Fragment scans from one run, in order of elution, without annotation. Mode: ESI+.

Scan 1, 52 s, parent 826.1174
188.0705 25
189.0732 3
203.0497 2
203.1391 3
205.0975 12
206.0992 2
622.0294 100
623.0314 14

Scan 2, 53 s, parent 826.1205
188.0709 30
189.0748 4
203.1373 3
205.0979 12
622.0287 100
623.0299 17
624.0340 2

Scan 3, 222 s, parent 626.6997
289.9417 7
476.9974 5
477.9937 5
540.0043 6
541.0015 15
542.0114 10
559.0145 9
622.0248 4
623.0314 75
624.0330 100
625.0369 10

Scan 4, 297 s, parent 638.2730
130.0501 21
131.0444 9
162.0221 9
177.0324 100
178.0361 10
179.0487 66
231.0456 11
233.0603 8
283.1711 33
284.1736 12
285.1844 25
288.0649 13
306.0745 19
308.0924 56
309.0961 7
317.1555 12
463.2256 6
561.2264 8
592.2738 17
593.2649 6
636.2567 14
638.2712 11

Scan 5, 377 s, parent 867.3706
437.1980 5
453.1669 100
454.1692 28
455.1687 12
456.1714 3

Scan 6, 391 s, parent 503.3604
109.0775 13
126.1033 10
153.0649 8
170.0923 44
180.1152 6
197.1402 17
224.1022 11
241.1293 83
242.1306 15
459.3743 6
503.3599 100

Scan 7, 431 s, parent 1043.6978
104.1080 15
184.0751 15
485.2619 4
502.3295 2
504.3498 6
505.3440 2
522.3553 100
523.3588 40
524.3624 6
536.3663 3
544.3391 12
545.3368 2
1043.7012 16

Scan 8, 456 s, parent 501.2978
120.9654 8
195.0021 19
341.3059 34
342.3091 5
443.2499 13
444.2658 4
461.2642 100
462.2668 14

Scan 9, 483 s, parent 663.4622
184.0767 5
663.4633 100

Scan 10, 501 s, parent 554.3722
184.0759 3
299.1969 74
300.1984 17
554.3724 100

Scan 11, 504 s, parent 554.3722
554.3722 100

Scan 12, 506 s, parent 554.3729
554.3716 100

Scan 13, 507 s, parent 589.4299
587.5506 38
589.4289 100

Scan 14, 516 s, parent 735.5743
184.0742 96
185.0820 5
379.2842 100
380.2862 33
381.2955 4

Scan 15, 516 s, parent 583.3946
558.0132 1
583.3939 100

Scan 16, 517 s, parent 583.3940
583.3945 100
583.5447 1

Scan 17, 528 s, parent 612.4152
612.4142 100

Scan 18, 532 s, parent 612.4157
301.2101 1
612.4161 100

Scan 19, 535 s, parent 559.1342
517.3260 6
559.1352 100

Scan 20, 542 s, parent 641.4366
641.4368 100

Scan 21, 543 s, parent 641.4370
641.4382 100
641.6125 1
641.7748 1

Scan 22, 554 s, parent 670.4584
670.4587 100
670.6204 1
670.6953 1

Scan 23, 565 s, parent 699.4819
226.9541 4
699.4801 100

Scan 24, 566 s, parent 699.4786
226.9524 2
699.4784 100

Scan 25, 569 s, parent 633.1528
225.0465 1
300.0624 2
329.2469 5
355.0705 1
357.0724 1
633.1520 100

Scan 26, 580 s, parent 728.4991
184.0742 4
339.2917 3
728.5005 100

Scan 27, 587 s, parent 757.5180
125.0031 2
184.0740 100
185.0768 3
226.9531 3
697.4772 3
757.5206 30

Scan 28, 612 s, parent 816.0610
146.9814 3
184.0748 100
185.0781 7
200.9553 3
208.0014 17
226.9517 4
631.5714 4
759.5309 5
760.5450 7
813.5363 4
813.6273 7
816.0667 38

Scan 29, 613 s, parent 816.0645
124.9999 4
184.0750 100
185.0790 5
207.9977 11
216.9258 4
605.5470 4
759.5261 8
760.5375 4
812.5358 4
812.6215 5
813.5464 6
813.6193 5
814.5576 6
816.0629 78

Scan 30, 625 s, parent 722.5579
184.0734 7
216.9212 3
226.9542 4
352.8040 6
719.9973 3
722.5564 100

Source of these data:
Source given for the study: food metagenome
Mass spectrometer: maXis
Extract: ethanol
Method: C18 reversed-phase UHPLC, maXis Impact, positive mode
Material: turkey
Project: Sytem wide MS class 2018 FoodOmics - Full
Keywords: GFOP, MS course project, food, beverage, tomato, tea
